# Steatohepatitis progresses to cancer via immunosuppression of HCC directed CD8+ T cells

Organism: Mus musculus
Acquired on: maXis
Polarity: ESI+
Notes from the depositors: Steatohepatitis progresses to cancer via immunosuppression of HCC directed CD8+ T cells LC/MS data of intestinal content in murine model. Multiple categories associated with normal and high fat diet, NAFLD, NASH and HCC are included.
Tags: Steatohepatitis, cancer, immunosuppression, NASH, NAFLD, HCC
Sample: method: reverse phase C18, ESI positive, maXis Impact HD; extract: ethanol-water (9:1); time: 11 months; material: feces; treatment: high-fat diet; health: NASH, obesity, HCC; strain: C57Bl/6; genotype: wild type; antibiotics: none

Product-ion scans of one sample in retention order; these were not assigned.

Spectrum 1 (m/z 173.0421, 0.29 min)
173.0428(100); 145.0330(2); 131.9261(1); 130.0977(2); 130.0499(2); 116.0710(2); 114.0707(2); 102.0583(1); 99.0508(2); 84.9626(4)

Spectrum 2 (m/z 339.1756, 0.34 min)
293.0401(17); 264.7673(11); 222.0935(26); 205.0854(13); 204.0858(57); 186.0771(16); 168.0683(12); 126.0571(18); 118.0872(100); 104.0546(10)

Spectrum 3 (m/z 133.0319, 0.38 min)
133.0321(100); 122.0202(6); 114.0561(12); 90.9501(7); 89.0431(3); 87.0282(8); 86.0960(4); 86.0559(4)

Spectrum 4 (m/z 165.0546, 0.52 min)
165.0531(100); 149.0443(11); 147.0445(42); 124.0524(9); 123.0453(59); 120.0515(10); 119.0534(31); 107.0661(9); 95.0511(12); 84.9632(28)

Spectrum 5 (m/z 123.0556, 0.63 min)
123.0569(100); 104.0571(6)

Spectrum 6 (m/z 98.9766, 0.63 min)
98.9768(100); 90.9448(7)

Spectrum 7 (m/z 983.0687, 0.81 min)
927.6917(4); 923.0112(17); 922.0114(100); 913.1629(4); 789.9904(12); 731.3073(4); 677.9751(7); 676.3215(4); 385.0871(6); 130.0846(4)

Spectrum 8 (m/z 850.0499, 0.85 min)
850.0502(33); 808.9962(16); 808.0038(100); 807.6636(14); 675.9863(19); 498.8535(9); 481.8441(9); 277.9200(10); 264.0696(8); 247.9301(9)

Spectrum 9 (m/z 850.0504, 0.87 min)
850.0447(46); 808.9932(20); 807.9976(100); 675.9675(11); 451.9590(8); 431.9347(9); 359.9426(8); 297.9262(11); 265.0186(9); 227.0264(7)

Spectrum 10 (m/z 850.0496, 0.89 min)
850.0425(50); 809.0101(28); 807.9942(100); 675.9708(14); 642.5154(9); 563.9700(11); 543.9606(12); 431.9459(10); 408.0501(12); 175.9835(11)

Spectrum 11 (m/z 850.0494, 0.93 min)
809.0076(11); 807.9915(100); 675.9760(28); 674.8929(10); 655.9802(12); 563.9653(12); 543.9547(14); 460.9823(15); 426.4161(10); 203.0517(9)

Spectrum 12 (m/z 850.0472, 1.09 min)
850.0446(31); 808.9943(8); 807.9996(100); 786.5114(6); 697.8852(6); 675.9786(12); 359.9420(10); 314.2117(5); 245.9345(13); 135.0026(6)

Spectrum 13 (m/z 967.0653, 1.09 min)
924.0049(8); 923.0179(37); 922.0116(100); 815.5786(9); 812.9355(10); 790.0060(13); 789.9681(8); 719.1595(8); 677.9735(10); 135.0070(9)

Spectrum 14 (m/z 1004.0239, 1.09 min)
945.0016(28); 943.9930(100); 922.0038(12); 805.9497(11); 659.2377(11); 427.9452(11); 424.0272(13); 305.0495(12); 291.0770(9); 83.0633(14)

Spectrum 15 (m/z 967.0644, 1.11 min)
924.0178(15); 923.0181(40); 922.0010(100); 840.3594(7); 789.9815(12); 664.9136(7); 607.4039(7); 566.9540(7); 379.9440(7); 319.9331(7)

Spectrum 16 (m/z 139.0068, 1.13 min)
139.0063(8); 134.9970(7); 131.0529(7); 127.0123(9); 120.9449(4); 117.9908(9); 116.9889(24); 116.9683(9); 98.9752(100)

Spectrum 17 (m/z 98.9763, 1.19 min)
98.9760(100); 82.0693(4)

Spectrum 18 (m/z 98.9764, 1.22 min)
99.0046(6); 98.9769(100); 97.9700(8)

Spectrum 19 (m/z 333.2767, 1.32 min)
333.2744(100); 331.2569(65); 288.0454(16); 266.9206(13); 244.9487(14); 177.0057(12); 162.0325(12); 147.0782(13); 139.0180(20); 119.0838(12)

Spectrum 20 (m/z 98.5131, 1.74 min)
89.0018(72); 88.9557(65); 88.0073(57); 87.0051(100); 86.0060(52); 78.0058(57)

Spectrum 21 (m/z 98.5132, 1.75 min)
96.0117(100); 95.0123(23); 87.0044(99); 78.0566(10)

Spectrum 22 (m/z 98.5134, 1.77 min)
96.0121(90); 91.0032(24); 87.0057(100); 86.0078(38)

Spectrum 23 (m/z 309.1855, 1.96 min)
309.1828(65); 300.1801(34); 287.1319(12); 215.1355(25); 187.1463(30); 175.1191(32); 173.1297(19); 158.0914(21); 87.0992(16); 86.0972(100)

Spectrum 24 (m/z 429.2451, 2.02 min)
429.2462(100); 427.2582(16); 427.2402(12); 316.1445(20); 258.1362(17); 225.0790(12); 215.1358(12); 197.0911(12); 147.0597(13); 136.0766(11)

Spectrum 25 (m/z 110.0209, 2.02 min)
110.0212(29); 99.0142(66); 98.0118(43); 96.0112(37); 95.9935(30); 87.0044(100); 86.0069(34); 78.0000(48)

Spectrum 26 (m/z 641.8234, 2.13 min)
641.8235(100); 640.2625(12); 617.3445(11); 541.2799(8); 517.2853(8); 340.2497(7); 283.1366(7); 230.1149(7); 175.1163(10); 136.0764(34)

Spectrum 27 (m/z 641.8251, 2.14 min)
641.8226(100); 470.2520(9); 451.1629(10); 355.1856(9); 333.2720(15); 265.1238(14); 264.1039(10); 203.1039(10); 136.0748(10); 101.0754(10)

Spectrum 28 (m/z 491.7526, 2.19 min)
491.7515(100); 452.2288(10); 386.2070(25); 363.1813(14); 342.1769(9); 258.1431(11); 255.1442(17); 240.1369(39); 110.0717(9); 86.0987(32)

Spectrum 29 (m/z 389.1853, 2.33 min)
389.1872(33); 274.1208(51); 255.1257(23); 203.0859(51); 175.0937(56); 149.0177(33); 129.0998(22); 127.0875(33); 116.0685(100); 86.0983(36)

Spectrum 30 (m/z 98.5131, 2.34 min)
96.0139(55); 87.0073(100); 86.0010(29)

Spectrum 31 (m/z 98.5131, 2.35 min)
96.0014(35); 87.0054(100); 77.9994(29)

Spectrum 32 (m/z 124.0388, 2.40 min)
124.0377(100); 114.9685(8); 99.9501(8); 96.0424(7)

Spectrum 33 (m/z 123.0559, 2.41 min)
123.0570(100); 117.9538(5); 113.9678(26); 106.0297(5); 100.9442(8); 99.9487(6); 88.0250(9)

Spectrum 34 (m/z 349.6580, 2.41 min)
349.6592(79); 341.1443(86); 226.1214(25); 203.1233(29); 171.0604(24); 170.0625(100); 159.0924(65); 142.0669(28); 136.0762(25); 132.0802(43)

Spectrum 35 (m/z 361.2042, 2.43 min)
361.2032(63); 345.2259(11); 310.6782(18); 249.1238(47); 243.1337(18); 229.1174(18); 222.1314(22); 221.1274(100); 120.0811(27); 86.0986(12)

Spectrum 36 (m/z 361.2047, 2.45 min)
361.2032(61); 359.2211(15); 352.2014(12); 310.6794(20); 249.1205(27); 243.1342(18); 221.1279(100); 176.1072(15); 120.0815(36); 86.0971(22)

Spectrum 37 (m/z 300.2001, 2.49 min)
300.1991(100); 250.1538(49); 242.1234(21); 216.1270(48); 215.1409(23); 193.1416(35); 156.1025(33); 145.0577(21); 143.0933(30); 86.0986(33)

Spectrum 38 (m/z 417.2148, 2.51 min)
415.2593(34); 374.1190(31); 286.1415(36); 229.1141(32); 217.1213(40); 185.1653(40); 173.0914(61); 143.1150(40); 120.0816(100); 86.0966(88)

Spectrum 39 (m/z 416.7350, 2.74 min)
416.7340(100); 369.1180(16); 333.1901(24); 304.1693(18); 229.1467(17); 214.1153(21); 159.1132(18); 159.0886(29); 130.0945(17); 116.0712(18)

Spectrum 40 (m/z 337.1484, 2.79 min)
337.1465(100); 335.1715(17); 317.1554(17); 264.1377(15); 250.1246(15); 208.1043(23); 177.0507(15); 129.0531(18); 120.0830(17); 86.0986(21)

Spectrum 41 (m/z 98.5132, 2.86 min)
96.9994(22); 96.0121(84); 90.9362(35); 90.0112(31); 88.0241(31); 87.0061(100); 86.0076(35); 78.0008(17)

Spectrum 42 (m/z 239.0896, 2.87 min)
239.0885(100); 233.1448(9); 211.1076(9); 198.0041(10); 192.8855(10); 180.9798(13); 156.0857(11); 152.0668(9); 130.0230(9); 97.1031(9)

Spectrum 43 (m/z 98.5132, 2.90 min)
96.0094(79); 88.9419(17); 87.0044(100); 78.0005(14)

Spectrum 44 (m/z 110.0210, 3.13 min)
107.9507(12); 99.0111(13); 96.0123(37); 87.0047(100)

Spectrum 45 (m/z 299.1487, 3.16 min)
216.1568(19); 182.1136(17); 165.0780(51); 165.0182(17); 155.1075(21); 154.1217(20); 147.0644(35); 135.0815(100); 129.0521(39); 83.0523(25)

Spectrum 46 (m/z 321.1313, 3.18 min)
321.1327(100); 319.1676(31); 318.8537(11); 283.0448(11); 280.1237(11); 278.9997(13); 248.0924(11); 227.0057(13); 150.0687(11); 135.0275(10)

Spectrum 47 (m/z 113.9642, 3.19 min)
113.9637(100); 108.9548(17); 104.0094(23); 90.9491(9); 90.0123(10)

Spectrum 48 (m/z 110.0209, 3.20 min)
108.0166(16); 99.9468(30); 99.0144(67); 97.0101(23); 96.0118(100); 95.0110(18); 90.0080(19); 87.0053(100); 77.9993(26); 77.0039(19)

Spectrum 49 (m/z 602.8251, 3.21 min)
602.8204(34); 601.2770(43); 600.3170(42); 565.3170(51); 482.1885(30); 401.2251(40); 400.2213(100); 240.1695(21); 231.1203(25); 116.0735(49)

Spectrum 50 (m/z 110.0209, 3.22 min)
108.0140(19); 99.0159(55); 96.0118(62); 95.0302(26); 95.0146(17); 87.0053(100); 86.0083(24); 85.9885(18); 82.0151(17); 78.0006(27)

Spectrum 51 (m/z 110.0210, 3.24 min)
108.0135(49); 105.0120(32); 99.0776(17); 99.0150(91); 96.0102(96); 90.9489(53); 90.9073(32); 87.0039(100); 78.9310(58); 78.0026(96)

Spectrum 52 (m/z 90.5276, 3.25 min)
90.5298(6); 88.5103(5); 88.0197(6); 87.5078(11); 87.0057(100); 78.0022(15)

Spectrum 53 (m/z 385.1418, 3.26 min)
336.1207(5); 304.1726(16); 303.1713(100); 301.1556(6); 273.1259(6); 245.1253(10); 180.1023(74); 126.0578(8); 124.0758(8); 116.0717(18)

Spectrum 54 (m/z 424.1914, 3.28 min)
349.1579(9); 339.2245(12); 310.1743(8); 304.1729(11); 303.1721(75); 197.1359(8); 196.1337(23); 181.1083(15); 180.1024(100); 124.0766(13)

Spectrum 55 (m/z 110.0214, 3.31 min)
99.0137(100); 96.0121(72); 87.0050(51); 86.0073(21); 79.0228(21); 78.0013(29)

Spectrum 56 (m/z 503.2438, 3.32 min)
503.2413(100); 486.2321(14); 485.2295(40); 307.1901(38); 289.1859(11); 263.1599(11); 243.0748(12); 229.1599(18); 203.0493(12); 120.0817(13)

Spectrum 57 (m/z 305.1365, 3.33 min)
303.1660(78); 291.1726(48); 270.1902(48); 262.0072(48); 245.0073(51); 188.9973(52); 180.1065(100); 133.0669(55); 124.0788(57); 120.0819(100)

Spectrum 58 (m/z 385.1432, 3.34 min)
304.1696(21); 303.1691(100); 214.1085(3); 181.1028(10); 180.1012(88); 162.0942(3); 124.0750(16); 86.0973(5)

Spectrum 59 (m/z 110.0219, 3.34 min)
99.0153(16); 98.5135(100); 97.5105(27); 96.0115(50); 89.5085(10); 87.0069(18)

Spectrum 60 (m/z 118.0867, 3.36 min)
118.0875(100); 100.0742(11)

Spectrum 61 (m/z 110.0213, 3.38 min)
99.9498(15); 99.0140(59); 98.9963(36); 96.0110(20); 90.9495(16); 87.0073(100); 81.0700(16); 77.0027(20)

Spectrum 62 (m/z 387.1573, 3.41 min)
335.0708(3); 306.1943(12); 305.1842(28); 223.1105(4); 181.1080(15); 180.1019(100); 144.1591(3); 136.1159(4); 134.0961(7); 120.0840(4)

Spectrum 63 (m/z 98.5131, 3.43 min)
87.0036(68); 86.0061(100); 82.9994(52); 77.8896(50)

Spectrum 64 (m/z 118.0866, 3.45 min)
118.0872(100); 106.0352(11)

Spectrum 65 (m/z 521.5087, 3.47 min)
508.3120(20); 507.5207(35); 498.9963(32); 498.4889(100); 340.1476(19); 303.1810(18); 263.1376(43); 238.1566(18); 173.1275(22); 116.0714(30)

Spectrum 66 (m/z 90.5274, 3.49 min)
88.5212(12); 88.0263(13); 87.5059(10); 87.0056(100); 78.5013(9); 77.9999(20)

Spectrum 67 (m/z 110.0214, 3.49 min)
110.0189(9); 99.0153(35); 98.0111(10); 95.0022(17); 87.0058(100); 86.0067(31); 82.9976(10); 78.0013(22)

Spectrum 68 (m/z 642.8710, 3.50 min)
642.8713(100); 634.3561(7); 625.8391(4); 425.2827(5); 272.1705(6); 215.1360(4); 212.1002(4); 195.0747(6); 136.0768(7); 130.0506(4)

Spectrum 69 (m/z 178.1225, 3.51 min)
178.1205(100); 174.9897(15); 166.0710(20); 158.9964(11); 146.9956(11); 138.0444(11); 124.9947(12); 124.0243(14); 83.0871(15); 81.0685(10)

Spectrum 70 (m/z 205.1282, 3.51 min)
183.0228(100); 163.9742(46); 163.0185(81); 157.9812(54); 134.9923(73); 121.9883(35); 119.0046(100); 95.0860(41)

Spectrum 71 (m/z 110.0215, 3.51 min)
96.0109(25); 95.0144(23); 87.0060(100); 78.0029(11)

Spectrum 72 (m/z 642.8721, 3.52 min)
642.8729(100); 640.7567(13); 640.2593(10); 558.1846(16); 557.1978(16); 540.1987(11); 522.2326(10); 348.7209(12); 313.1911(11); 116.0701(11)

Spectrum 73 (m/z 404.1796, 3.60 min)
404.1811(89); 400.6743(17); 386.1700(28); 342.1862(17); 339.2251(22); 271.0893(17); 230.1621(34); 229.1550(100); 194.1149(17); 120.0822(21)

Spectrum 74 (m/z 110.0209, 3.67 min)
99.0151(18); 96.0113(30); 95.8967(18); 88.0301(22); 87.0055(100)

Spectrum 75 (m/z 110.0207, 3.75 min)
98.9891(16); 97.9892(20); 96.0098(31); 87.0053(100); 86.0053(14); 77.9961(20)

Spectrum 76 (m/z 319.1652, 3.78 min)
301.1571(37); 259.1448(12); 195.0836(11); 194.0815(48); 177.0745(9); 167.0907(25); 166.0870(100); 149.0862(11); 148.0763(31); 130.0848(9)

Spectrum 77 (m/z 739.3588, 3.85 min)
739.3630(100); 736.3885(11); 735.7521(10); 634.7930(24); 631.9454(10); 629.3856(10); 472.5374(10); 451.2098(9); 159.0919(11); 120.0823(15)

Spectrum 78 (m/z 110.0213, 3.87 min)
107.0219(36); 99.0178(64); 96.0098(62); 90.9710(41); 87.0046(100); 78.0000(20)

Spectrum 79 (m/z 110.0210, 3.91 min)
108.0189(15); 99.0182(19); 96.0106(74); 87.0057(100); 86.0080(30); 81.0222(10)

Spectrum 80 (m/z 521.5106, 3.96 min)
510.0065(19); 507.9988(30); 507.5163(43); 498.4914(100); 489.4920(32); 475.0561(20); 297.1031(22); 152.0403(18); 147.0761(22); 86.0983(20)

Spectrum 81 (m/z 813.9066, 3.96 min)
813.9025(100); 810.3809(24); 806.4274(30); 805.4233(45); 692.3304(28); 565.5098(19); 382.2175(24); 365.1827(20); 354.1363(22); 280.0471(20)

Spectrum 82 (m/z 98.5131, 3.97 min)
96.0099(40); 95.0134(21); 87.0050(100)

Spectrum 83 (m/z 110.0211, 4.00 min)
99.0156(72); 96.0096(100); 89.0067(32); 88.0056(34); 87.0055(30); 82.9965(29); 77.9980(37)

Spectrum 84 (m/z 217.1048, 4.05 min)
217.1042(100); 215.0925(8); 205.1660(13); 197.1174(8); 193.1327(10); 193.0203(11); 187.0281(6); 176.9694(17); 166.0106(7); 163.1335(8)

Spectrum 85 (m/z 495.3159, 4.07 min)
493.2298(8); 492.2234(7); 462.2693(12); 451.1607(8); 369.1412(8); 349.1317(10); 283.2013(9); 280.0636(8); 214.1291(10); 213.1232(100)

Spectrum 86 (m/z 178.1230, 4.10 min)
178.1247(100); 162.0645(10); 159.9475(8); 157.0118(6); 149.0182(9); 136.9297(7); 134.9561(7); 119.0495(8); 98.9764(6); 97.9940(6)

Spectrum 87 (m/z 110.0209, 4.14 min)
99.9495(25); 99.0117(52); 96.1186(10); 96.0068(35); 87.0046(100); 82.9986(20); 78.9999(13)

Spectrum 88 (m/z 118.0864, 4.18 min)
118.0849(100); 98.9795(10)

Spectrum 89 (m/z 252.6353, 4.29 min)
251.1238(27); 250.1337(100); 241.1289(45); 232.1227(39); 223.1159(49); 214.1109(27); 189.0487(16); 184.0950(15); 182.0973(15); 120.0363(15)

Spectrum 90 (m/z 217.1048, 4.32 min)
217.1035(100); 202.1424(16); 176.9315(13); 176.0240(20); 169.9582(18); 168.9698(23); 158.0835(20); 137.1314(14); 133.9288(13); 115.0564(14)

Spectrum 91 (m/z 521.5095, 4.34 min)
507.5007(75); 498.4945(100); 487.3523(55); 479.2049(45); 445.2436(55); 440.1992(41); 327.1271(58); 313.2105(40); 227.1816(46); 197.0744(50)

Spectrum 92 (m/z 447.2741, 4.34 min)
447.2715(100); 445.2730(11); 423.0656(12); 405.1892(11); 391.2634(10); 384.9800(11); 373.3847(12); 353.2449(13); 119.0845(16); 111.0257(11)

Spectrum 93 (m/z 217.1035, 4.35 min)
203.1382(85); 195.0135(75); 191.9642(58); 187.0013(78); 177.0063(68); 174.9923(58); 171.0302(65); 169.9424(100); 155.1072(58); 139.9978(60)

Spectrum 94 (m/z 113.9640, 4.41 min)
113.9634(100); 90.9496(12); 81.0165(13)

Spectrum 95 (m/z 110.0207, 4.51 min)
99.9477(10); 99.0123(33); 98.0179(15); 96.0117(18); 87.0797(8); 87.0070(100); 86.0120(20)

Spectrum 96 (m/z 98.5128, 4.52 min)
96.0108(100); 87.0077(84); 77.0032(63)

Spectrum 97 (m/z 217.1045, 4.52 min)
217.1035(100); 213.0952(9); 195.9892(10); 193.1323(19); 173.9868(9); 167.9747(10); 140.0013(12); 133.9277(11); 127.0730(9); 87.0818(13)

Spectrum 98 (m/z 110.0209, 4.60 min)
98.0093(14); 97.0288(12); 96.0098(100); 90.0090(15); 88.0240(8); 87.0048(42); 86.0091(12)

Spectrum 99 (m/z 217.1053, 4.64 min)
217.1041(100); 194.9871(5); 192.9835(10); 176.9269(5); 141.0031(11); 135.9254(3); 121.0078(7); 82.9798(5); 79.0552(9)

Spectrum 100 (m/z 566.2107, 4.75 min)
545.1967(13); 544.2016(29); 543.1940(100); 525.1801(28); 463.2430(11); 446.2272(9); 445.2257(51); 428.2173(13); 427.2178(49); 409.2072(16)

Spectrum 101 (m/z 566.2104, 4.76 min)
545.1975(15); 544.1862(20); 543.1935(100); 526.1832(15); 525.1814(28); 446.2348(12); 445.2242(36); 428.2201(15); 427.2158(36); 409.2073(13)

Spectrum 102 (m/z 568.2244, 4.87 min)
546.2162(19); 545.2081(100); 528.2029(11); 527.1999(66); 447.2436(27); 430.2370(9); 429.2305(29); 412.2203(8); 411.2230(46); 393.2104(29)

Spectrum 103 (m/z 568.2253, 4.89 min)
546.2123(24); 545.2077(92); 528.2020(18); 527.1980(100); 509.1886(11); 447.2408(26); 429.2312(39); 412.2254(15); 411.2218(53); 393.2117(27)

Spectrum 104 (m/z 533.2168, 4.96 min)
533.2135(100); 531.3658(32); 530.3616(60); 512.3551(34); 511.2604(26); 483.2684(26); 415.3246(28); 362.2309(23); 156.0732(37); 142.9371(82)

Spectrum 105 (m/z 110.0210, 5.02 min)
107.0246(30); 99.0146(76); 97.0106(35); 96.0093(35); 87.0039(34); 77.9993(100)

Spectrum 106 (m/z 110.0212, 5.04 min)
99.9516(21); 96.9984(20); 95.0339(25); 95.0150(23); 87.0064(100); 78.0005(30)

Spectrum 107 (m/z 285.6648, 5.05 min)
272.1570(67); 263.1505(20); 260.1459(71); 251.1392(55); 243.1375(15); 242.1345(86); 233.1318(73); 224.1256(100); 215.1223(27); 206.1153(37)

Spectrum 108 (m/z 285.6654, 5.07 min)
274.1571(20); 272.1562(30); 263.1486(32); 260.1462(34); 251.1408(53); 242.1356(78); 233.1315(57); 224.1249(100); 215.1185(60); 206.1161(30)

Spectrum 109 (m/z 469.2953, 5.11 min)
465.2507(73); 448.7773(43); 447.2474(65); 437.7774(50); 437.2810(100); 431.2764(43); 429.2294(80); 411.2231(41); 410.2576(54); 355.2615(92)

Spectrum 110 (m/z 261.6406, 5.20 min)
250.1337(55); 241.1283(100); 232.1229(62); 223.1183(67); 222.0962(10); 214.1126(39); 197.1321(8); 172.9052(9); 155.0730(9); 154.0714(8)

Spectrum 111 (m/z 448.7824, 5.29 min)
447.2413(100); 446.7801(48); 446.2804(76); 437.7768(22); 437.2773(68); 430.2307(17); 429.2303(26); 411.2248(12); 355.2618(21); 159.1176(12)

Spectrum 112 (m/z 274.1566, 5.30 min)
274.1589(29); 272.1604(24); 267.0914(19); 233.1306(32); 224.1257(100); 215.1184(35); 206.1170(27); 179.0897(23); 161.1300(17); 157.1023(20)

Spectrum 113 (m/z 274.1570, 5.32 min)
272.1514(71); 263.1470(41); 242.1338(35); 233.1223(31); 224.1241(100); 217.1564(19); 215.1169(53); 186.0909(21); 146.1050(30); 81.0694(20)

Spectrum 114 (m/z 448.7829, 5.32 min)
447.2414(66); 446.7790(46); 446.2769(100); 437.7754(42); 437.2783(64); 429.2335(38); 428.2737(16); 411.2110(17); 410.2623(18); 355.2596(19)

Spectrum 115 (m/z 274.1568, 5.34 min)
264.1291(41); 263.1482(100); 256.1588(41); 242.1304(28); 234.1393(34); 233.1330(58); 215.1140(34); 214.1128(30); 209.1344(28); 118.9207(27)

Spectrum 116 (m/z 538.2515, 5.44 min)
538.2496(100); 520.2501(24); 507.4901(10); 502.2254(26); 498.4924(13); 497.1830(10); 447.4499(10); 386.4682(10); 354.2061(10); 285.0053(9)

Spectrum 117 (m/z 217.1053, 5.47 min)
217.1037(100); 207.0173(17); 192.9791(22); 188.9661(15); 176.9973(10); 167.0120(10); 134.9587(8); 133.9299(9); 112.9910(9)

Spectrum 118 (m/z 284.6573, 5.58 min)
262.1405(66); 254.1484(32); 233.0772(27); 232.1225(72); 223.1154(100); 214.1104(61); 195.1048(39); 193.1122(28); 188.0971(27); 83.0851(31)
